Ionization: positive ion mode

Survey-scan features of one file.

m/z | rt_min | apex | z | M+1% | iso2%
635.167 | 11.54 | 1.0e2 | 1 | 32 | 51
1056.550 | 11.55 | 1.5e2 | 1 | 42 | -
579.248 | 11.56 | 4.0e2 | - | - | -
1051.534 | 11.59 | 5.8e2 | 1 | 62 | 28
532.317 | 11.59 | 3.5e2 | - | - | -
543.251 | 11.59 | 1.7e2 | 2 | 55 | -
497.283 | 11.59 | 1.6e2 | 1 | 30 | -
568.205 | 11.59 | 1.1e2 | - | - | -
515.287 | 11.59 | 9.6e1 | - | - | -
353.250 | 11.59 | 1.2e3 | 1 | 31 | -
537.270 | 11.59 | 1.0e3 | 1 | 31 | 9
261.214 | 11.59 | 2.7e2 | 1 | 23 | -
546.330 | 11.59 | 2.2e2 | - | - | -
560.347 | 11.59 | 1.7e2 | 1 | 35 | -
569.205 | 11.59 | 9.2e1 | 1 | 32 | 67
568.196 | 11.61 | 1.0e2 | - | - | -
597.266 | 11.66 | 1.2e2 | - | - | -
337.262 | 11.67 | 1.9e2 | 1 | 25 | -
279.224 | 11.75 | 3.0e2 | - | - | -
280.232 | 11.75 | 8.5e1 | - | - | -
522.252 | 11.77 | 5.1e2 | 1 | 28 | -
454.273 | 11.80 | 1.2e2 | - | - | -
454.265 | 11.81 | 1.0e2 | - | - | -
496.312 | 11.85 | 3.5e2 | 1 | 31 | -
471.225 | 11.86 | 9.0e1 | - | - | -
489.234 | 11.86 | 1.8e2 | 1 | 32 | -
507.246 | 11.86 | 1.1e2 | 1 | 31 | -
335.249 | 11.87 | 1.3e2 | 1 | 25 | -
335.255 | 12.04 | 8.7e1 | - | - | -
454.268 | 12.11 | 7.7e2 | 1 | 25 | -
580.263 | 12.13 | 8.4e1 | - | - | -
597.266 | 12.13 | 1.1e2 | - | - | -
579.257 | 12.15 | 2.9e2 | - | - | -
496.307 | 12.16 | 2.3e3 | 1 | 30 | -
522.325 | 12.23 | 5.3e2 | 1 | 30 | -
480.281 | 12.46 | 2.1e2 | 1 | 29 | -
522.323 | 12.52 | 1.3e3 | 1 | 33 | 7
337.261 | 12.89 | 2.8e2 | 1 | 30 | -
546.289 | 12.95 | 9.4e1 | 1 | 39 | -
895.436 | 13.00 | 2.0e2 | 1 | 54 | -
873.458 | 13.00 | 2.0e2 | 1 | 45 | -
711.422 | 13.00 | 2.0e2 | 1 | 49 | -
890.483 | 13.00 | 1.2e2 | - | - | -
531.374 | 13.01 | 2.5e2 | 1 | 45 | -
659.318 | 13.01 | 1.0e2 | - | - | -
532.383 | 13.09 | 9.7e1 | - | - | -
890.492 | 13.09 | 9.0e1 | - | - | -
549.382 | 13.10 | 1.4e2 | 1 | 41 | -
465.194 | 13.11 | 1.3e2 | - | - | -
337.262 | 13.41 | 1.4e2 | - | - | -
509.257 | 13.47 | 8.9e1 | - | - | -
491.250 | 13.49 | 1.3e2 | 1 | 28 | -
473.240 | 13.50 | 9.9e1 | - | - | -
311.245 | 13.50 | 7.3e2 | 1 | 25 | -
483.248 | 13.50 | 1.1e2 | - | - | -
965.462 | 13.50 | 1.0e2 | 1 | 58 | -
505.226 | 13.51 | 2.4e2 | - | - | -
539.156 | 13.51 | 1.3e2 | 1 | 38 | 50
447.229 | 13.52 | 2.5e2 | - | - | -
465.235 | 13.53 | 2.8e2 | 1 | 31 | -
539.161 | 13.56 | 1.4e2 | - | - | -
336.312 | 13.72 | 1.4e2 | 1 | 27 | -
524.339 | 13.78 | 1.8e2 | 1 | 29 | -
139.991 | 13.95 | 9.1e1 | - | - | -
184.987 | 13.98 | 8.2e1 | 1 | 12 | -
263.230 | 14.07 | 8.1e1 | - | - | -
139.992 | 14.09 | 8.2e1 | - | - | -
352.308 | 14.12 | 1.9e2 | 1 | 25 | 5
335.138 | 14.14 | 3.8e2 | 1 | 24 | 40
279.218 | 14.15 | 9.2e2 | - | - | -
280.226 | 14.15 | 2.7e2 | 1 | 18 | -
333.142 | 14.15 | 9.2e1 | - | - | -
711.418 | 14.21 | 1.1e3 | 1 | 41 | 13
728.443 | 14.21 | 4.0e2 | 1 | 46 | 19
497.285 | 14.21 | 3.4e2 | 1 | 32 | -
335.246 | 14.21 | 2.8e2 | 1 | 23 | -
813.336 | 14.21 | 1.0e2 | - | - | -
811.463 | 14.21 | 9.5e1 | - | - | -
733.397 | 14.22 | 2.8e3 | 1 | 39 | 13
531.369 | 14.22 | 1.8e3 | 1 | 37 | 9
549.380 | 14.22 | 8.2e2 | 1 | 38 | 10
756.472 | 14.22 | 3.8e2 | 1 | 46 | 18
742.455 | 14.22 | 3.6e2 | 1 | 42 | -
739.372 | 14.22 | 3.0e2 | 2 | 84 | -
739.873 | 14.22 | 2.2e2 | 2 | 119 | -
271.081 | 14.22 | 1.4e2 | - | - | -
497.280 | 14.22 | 3.0e2 | - | - | -
385.174 | 14.22 | 1.6e2 | 2 | 39 | -
627.294 | 14.22 | 1.0e2 | - | - | -
615.363 | 14.23 | 9.1e1 | - | - | -
735.406 | 14.24 | 3.1e2 | - | - | -
625.785 | 14.24 | 1.2e2 | 2 | 108 | -
741.374 | 14.24 | 8.6e1 | - | - | -
806.339 | 14.24 | 8.6e1 | - | - | -
599.380 | 14.25 | 1.1e2 | - | - | -
1249.557 | 14.25 | 1.1e2 | 1 | 75 | -
627.307 | 14.25 | 1.0e2 | - | - | -
667.334 | 14.25 | 9.5e1 | - | - | -
384.176 | 14.26 | 2.9e2 | 2 | 45 | -
693.409 | 14.26 | 1.6e2 | - | - | -
1193.632 | 14.26 | 1.3e2 | 1 | 73 | 34
1443.793 | 14.26 | 1.1e2 | 1 | 87 | 48
625.287 | 14.27 | 1.9e2 | - | - | -
263.231 | 14.27 | 1.8e2 | 1 | 18 | -
271.183 | 14.27 | 1.6e2 | 1 | 24 | -
433.223 | 14.27 | 1.2e2 | - | - | -
337.259 | 14.28 | 1.4e2 | - | - | -
355.269 | 14.28 | 1.1e2 | - | - | -
599.371 | 14.29 | 3.6e2 | - | - | -
633.373 | 14.29 | 3.0e2 | 1 | 44 | 13
615.364 | 14.29 | 1.5e2 | - | - | -
672.386 | 14.29 | 1.0e2 | - | - | -
581.359 | 14.29 | 9.3e1 | 1 | 45 | -
600.376 | 14.30 | 1.1e3 | 1 | 48 | 15
617.378 | 14.30 | 2.8e2 | 1 | 44 | -
616.370 | 14.30 | 2.2e2 | - | - | -
672.375 | 14.30 | 1.1e2 | 1 | 48 | -
583.376 | 14.30 | 9.8e1 | - | - | -
483.242 | 14.31 | 1.1e2 | - | - | -
537.162 | 14.33 | 1.0e2 | - | - | -
539.159 | 14.36 | 3.1e2 | 1 | 32 | -
502.197 | 14.36 | 8.7e1 | - | - | -
987.446 | 14.37 | 1.3e2 | - | - | -
511.197 | 14.37 | 8.9e1 | - | - | -
465.233 | 14.38 | 1.3e3 | 1 | 27 | -
270.089 | 14.38 | 2.2e2 | 2 | 27 | -
447.224 | 14.39 | 1.3e3 | 1 | 28 | 7
311.247 | 14.39 | 4.0e2 | 1 | 24 | -
541.157 | 14.39 | 1.4e2 | - | - | -
1021.378 | 14.39 | 1.3e2 | - | - | -
312.250 | 14.39 | 9.2e1 | - | - | -
987.436 | 14.40 | 1.3e2 | 1 | 46 | 28
505.224 | 14.41 | 4.9e2 | 1 | 30 | -
483.246 | 14.41 | 1.4e2 | - | - | -
467.244 | 14.41 | 9.2e1 | - | - | -
965.465 | 14.42 | 2.8e2 | 1 | 49 | -
540.158 | 14.42 | 1.1e2 | - | - | -
271.087 | 14.42 | 1.1e2 | - | - | -
537.156 | 14.42 | 9.3e1 | - | - | -
290.598 | 14.42 | 9.2e1 | - | - | -
270.086 | 14.49 | 2.0e2 | - | - | -
763.404 | 14.52 | 1.4e2 | 1 | 46 | -
256.257 | 14.63 | 3.5e2 | - | - | -
637.262 | 14.65 | 9.1e2 | 1 | 38 | -
659.245 | 14.65 | 2.1e2 | 1 | 54 | -
654.287 | 14.66 | 1.4e2 | - | - | -
529.361 | 14.68 | 1.7e2 | 1 | 44 | -
726.427 | 14.68 | 1.1e2 | - | - | -
617.374 | 14.68 | 9.0e1 | - | - | -
731.383 | 14.69 | 3.3e2 | 1 | 47 | -
529.357 | 14.69 | 2.0e2 | 1 | 38 | -
313.263 | 14.75 | 2.3e2 | - | - | -
507.240 | 14.81 | 1.2e2 | - | - | -
873.456 | 14.82 | 9.9e1 | - | - | -
283.276 | 14.87 | 1.4e2 | - | - | -
354.320 | 14.97 | 1.5e2 | 1 | 27 | -
263.228 | 14.98 | 9.2e1 | - | - | -
337.154 | 14.99 | 4.0e2 | 1 | 24 | 45
376.303 | 15.00 | 1.5e2 | 1 | 27 | -
335.154 | 15.00 | 1.1e2 | - | - | -
243.880 | 15.01 | 8.6e1 | - | - | -
336.313 | 15.03 | 8.4e1 | - | - | -
736.416 | 15.08 | 1.1e2 | - | - | -
140.997 | 15.08 | 1.0e2 | - | - | -
182.966 | 15.09 | 1.1e2 | - | - | -
112.522 | 15.09 | 1.0e2 | - | - | -
308.284 | 15.10 | 1.1e2 | - | - | -
308.287 | 15.11 | 1.2e2 | - | - | -
313.264 | 15.12 | 1.2e2 | - | - | -
110.023 | 15.12 | 8.4e1 | - | - | -
100.514 | 15.14 | 2.4e2 | - | - | -
111.525 | 15.14 | 1.6e2 | - | - | -
112.019 | 15.15 | 4.5e2 | - | - | -
111.020 | 15.16 | 8.2e2 | - | - | -
182.971 | 15.16 | 1.1e2 | - | - | -
182.968 | 15.21 | 9.2e1 | - | - | -
139.991 | 15.22 | 2.2e2 | - | - | -
184.985 | 15.22 | 1.5e2 | - | - | -
143.964 | 15.22 | 1.3e2 | - | - | -
113.020 | 15.24 | 9.9e1 | - | - | -
589.204 | 15.26 | 1.5e2 | 1 | 38 | -
141.972 | 15.28 | 1.8e2 | - | - | -
593.236 | 15.31 | 1.6e3 | 1 | 45 | 10
141.963 | 15.31 | 1.5e2 | - | - | -
182.967 | 15.35 | 1.0e2 | - | - | -
182.972 | 15.40 | 9.4e1 | - | - | -
334.298 | 15.41 | 1.1e2 | - | - | -
441.299 | 15.51 | 1.1e2 | - | - | -
182.970 | 15.53 | 9.2e1 | - | - | -
593.239 | 15.57 | 1.8e2 | - | - | -
141.963 | 15.58 | 1.4e2 | - | - | -
600.377 | 15.59 | 1.1e2 | - | - | -
617.378 | 15.60 | 8.7e1 | 1 | 50 | -
571.364 | 15.67 | 1.5e2 | 1 | 39 | -
141.967 | 15.69 | 1.5e2 | - | - | -
141.962 | 15.75 | 9.1e1 | - | - | -
566.530 | 15.77 | 9.0e1 | - | - | -
352.180 | 15.78 | 8.8e1 | - | - | -
395.202 | 15.79 | 3.7e2 | 1 | 22 | -
607.387 | 15.79 | 1.7e2 | - | - | -
393.202 | 15.79 | 1.1e2 | - | - | -
564.512 | 15.82 | 8.9e1 | - | - | -
711.417 | 15.86 | 2.1e2 | 1 | 39 | -
141.966 | 15.88 | 1.1e2 | - | - | -
566.537 | 15.89 | 8.6e1 | - | - | -
592.542 | 15.90 | 9.4e1 | - | - | -
580.545 | 15.90 | 8.4e1 | - | - | -
813.447 | 15.95 | 1.6e2 | 1 | 55 | 16
599.371 | 15.98 | 8.9e1 | - | - | -
600.377 | 15.99 | 9.5e1 | - | - | -
310.277 | 16.02 | 2.1e3 | - | - | -
311.298 | 16.02 | 1.2e3 | 1 | 20 | -
367.267 | 16.02 | 6.0e2 | 1 | 29 | -
293.275 | 16.02 | 2.1e2 | - | - | -
620.572 | 16.02 | 9.9e1 | - | - | -
619.571 | 16.03 | 9.7e1 | - | - | -
578.536 | 16.07 | 8.1e1 | - | - | -
594.558 | 16.12 | 8.1e1 | - | - | -
580.542 | 16.13 | 8.5e1 | - | - | -
337.315 | 16.18 | 4.1e2 | - | - | -
290.203 | 16.18 | 1.0e2 | - | - | -
319.288 | 16.19 | 3.1e2 | - | - | -
837.529 | 16.39 | 9.4e1 | 1 | 68 | -
610.146 | 16.41 | 3.5e2 | - | - | -
624.162 | 16.42 | 9.8e1 | - | - | -
611.147 | 16.43 | 2.2e2 | - | - | -
612.143 | 16.43 | 1.7e2 | - | - | -
793.509 | 16.43 | 1.2e2 | 1 | 49 | -
749.481 | 16.45 | 1.2e2 | 1 | 43 | -
705.467 | 16.49 | 1.1e2 | 1 | 40 | -
101.076 | 16.52 | 1.5e2 | - | - | -
661.447 | 16.52 | 1.0e2 | 1 | 50 | -
324.314 | 16.53 | 1.9e2 | 1 | 29 | -
413.243 | 16.65 | 1.3e3 | 1 | 31 | 6
803.484 | 16.65 | 3.1e2 | 1 | 47 | -
149.026 | 16.65 | 1.4e2 | 1 | 14 | -
391.266 | 16.66 | 5.0e2 | - | - | -
393.280 | 16.68 | 3.3e2 | 1 | 32 | -
536.134 | 16.79 | 3.7e2 | 1 | 48 | 37
541.093 | 16.79 | 1.5e2 | 1 | 51 | -
957.481 | 16.96 | 1.6e2 | 1 | 49 | -
697.607 | 16.99 | 1.6e2 | - | - | -
675.628 | 17.00 | 4.0e3 | 1 | 48 | 13
338.859 | 17.00 | 1.7e3 | - | - | -
338.757 | 17.00 | 1.4e3 | - | - | -
340.015 | 17.00 | 8.4e2 | 1 | 12 | -
321.301 | 17.00 | 7.4e2 | 1 | 29 | -
340.767 | 17.00 | 6.4e2 | - | - | -
339.122 | 17.00 | 6.2e2 | - | - | -
339.870 | 17.00 | 5.5e2 | - | - | -
339.639 | 17.00 | 3.8e2 | - | - | -
341.286 | 17.00 | 3.5e2 | - | - | -
340.152 | 17.00 | 2.5e2 | 2 | 27 | -
228.192 | 17.00 | 2.2e2 | - | - | -
339.778 | 17.00 | 1.8e2 | - | - | -
339.501 | 17.00 | 1.6e2 | - | - | -
303.295 | 17.00 | 8.9e1 | - | - | -
338.286 | 17.01 | 2.6e3 | - | - | -
406.307 | 17.01 | 4.9e2 | 1 | 26 | 12
250.170 | 17.01 | 4.5e2 | 1 | 18 | -
266.166 | 17.01 | 2.3e2 | - | - | -
360.309 | 17.01 | 1.6e2 | 1 | 31 | -
341.519 | 17.01 | 1.1e2 | - | - | -
374.287 | 17.01 | 9.7e1 | 1 | 33 | -
954.539 | 17.01 | 1.9e2 | 1 | 56 | -
959.495 | 17.02 | 9.4e2 | 1 | 54 | 20
312.314 | 17.02 | 4.3e2 | 1 | 28 | -
933.448 | 17.05 | 1.2e2 | 1 | 55 | 28
606.559 | 17.08 | 9.2e1 | - | - | -
708.465 | 17.09 | 9.5e1 | 1 | 46 | -
765.475 | 17.09 | 8.4e1 | - | - | -
685.390 | 17.10 | 4.2e2 | 1 | 46 | -
750.472 | 17.10 | 1.7e2 | 1 | 49 | 21
419.295 | 17.10 | 1.6e2 | 1 | 35 | -
764.481 | 17.10 | 1.6e2 | 1 | 40 | -
763.464 | 17.10 | 1.4e2 | - | - | -
663.411 | 17.10 | 1.2e2 | 1 | 46 | -
442.281 | 17.10 | 9.8e1 | - | - | -
608.573 | 17.14 | 8.9e1 | - | - | -
580.547 | 17.17 | 8.6e1 | - | - | -
441.276 | 17.17 | 2.8e2 | - | - | -
421.308 | 17.19 | 8.3e1 | - | - | -
622.394 | 17.23 | 1.2e2 | - | - | -
621.392 | 17.31 | 4.4e2 | 1 | 41 | -
821.477 | 17.35 | 1.8e2 | - | - | -
226.948 | 17.35 | 1.0e2 | - | - | -
622.581 | 17.38 | 8.6e1 | - | - | -
594.556 | 17.39 | 9.1e1 | - | - | -
226.952 | 17.39 | 8.8e1 | - | - | -
621.396 | 17.41 | 4.1e2 | 1 | 40 | -
797.460 | 17.43 | 4.1e3 | 1 | 46 | 14
613.444 | 17.43 | 1.6e2 | - | - | -
792.504 | 17.44 | 4.9e2 | 1 | 53 | -
771.411 | 17.44 | 4.1e2 | 1 | 51 | 16
821.481 | 17.44 | 3.8e2 | 1 | 50 | -
865.437 | 17.44 | 2.8e2 | 1 | 43 | -
691.358 | 17.44 | 2.3e2 | - | - | -
822.476 | 17.44 | 1.8e2 | - | - | -
731.386 | 17.45 | 2.5e2 | 1 | 51 | -
1021.565 | 17.45 | 1.4e2 | 1 | 65 | -
580.545 | 17.50 | 8.7e1 | - | - | -
265.956 | 17.52 | 8.3e1 | - | - | -
467.074 | 17.60 | 7.9e2 | 1 | 42 | 34
467.077 | 17.61 | 7.8e2 | 1 | 43 | 35
103.962 | 17.61 | 9.2e1 | - | - | -
265.958 | 17.64 | 1.1e2 | - | - | -
265.954 | 17.66 | 1.1e2 | - | - | -
702.816 | 17.67 | 1.7e2 | - | - | -
566.853 | 17.67 | 1.7e2 | - | - | -
906.753 | 17.67 | 1.1e2 | - | - | -
226.947 | 17.68 | 3.4e2 | 1 | 5 | -
430.891 | 17.68 | 2.7e2 | - | - | -
634.834 | 17.68 | 1.6e2 | 1 | 16 | -
770.792 | 17.68 | 1.6e2 | - | - | -
974.732 | 17.68 | 9.2e1 | - | - | -
770.801 | 17.69 | 1.5e2 | - | - | -
362.910 | 17.69 | 1.4e2 | - | - | -
498.873 | 17.69 | 1.4e2 | - | - | -
144.984 | 17.80 | 3.4e2 | - | - | -
146.982 | 17.80 | 1.9e2 | - | - | -
486.792 | 17.81 | 6.7e2 | - | - | -
488.793 | 17.81 | 3.3e2 | - | - | -
527.817 | 17.81 | 3.2e2 | - | - | -
453.762 | 17.81 | 2.8e2 | - | - | -
490.790 | 17.82 | 5.1e2 | - | - | -
149.957 | 17.82 | 2.7e2 | - | - | -
445.775 | 17.82 | 1.9e2 | - | - | -
151.954 | 17.82 | 1.5e2 | - | - | -
302.887 | 17.82 | 1.3e2 | - | - | -
308.877 | 17.82 | 9.0e1 | - | - | -
300.886 | 17.83 | 1.6e2 | - | - | -
115.970 | 17.83 | 1.2e2 | - | - | -
223.984 | 17.83 | 1.6e2 | - | - | -
258.872 | 17.83 | 1.6e2 | - | - | -
243.879 | 17.83 | 1.5e2 | - | - | -
270.880 | 17.83 | 1.3e2 | - | - | -
245.868 | 17.83 | 8.9e1 | - | - | -
182.968 | 17.84 | 2.8e2 | - | - | -
341.911 | 17.85 | 1.2e2 | - | - | -
241.877 | 17.88 | 5.0e2 | - | - | -
172.961 | 17.88 | 9.8e1 | - | - | -
254.907 | 17.88 | 8.2e1 | - | - | -
213.888 | 17.89 | 8.7e1 | - | - | -
172.957 | 17.89 | 8.1e1 | - | - | -
186.956 | 17.93 | 1.7e2 | - | - | -
110.023 | 17.94 | 2.0e2 | - | - | -
158.962 | 17.95 | 4.4e2 | - | - | -
128.956 | 17.95 | 2.0e2 | - | - | -
258.880 | 17.97 | 1.4e2 | - | - | -
154.991 | 17.98 | 1.9e2 | - | - | -
111.985 | 17.98 | 1.2e2 | - | - | -
130.970 | 18.00 | 2.7e2 | - | - | -
234.943 | 18.01 | 8.6e1 | - | - | -
186.956 | 18.05 | 9.7e1 | - | - | -
113.965 | 18.09 | 6.0e2 | 1 | 12 | -
287.882 | 18.12 | 9.3e1 | - | - | -
246.861 | 18.19 | 1.2e2 | - | - | -
141.959 | 18.21 | 6.2e2 | - | - | -
158.961 | 19.02 | 8.2e1 | - | - | -
158.964 | 19.14 | 8.3e1 | - | - | -
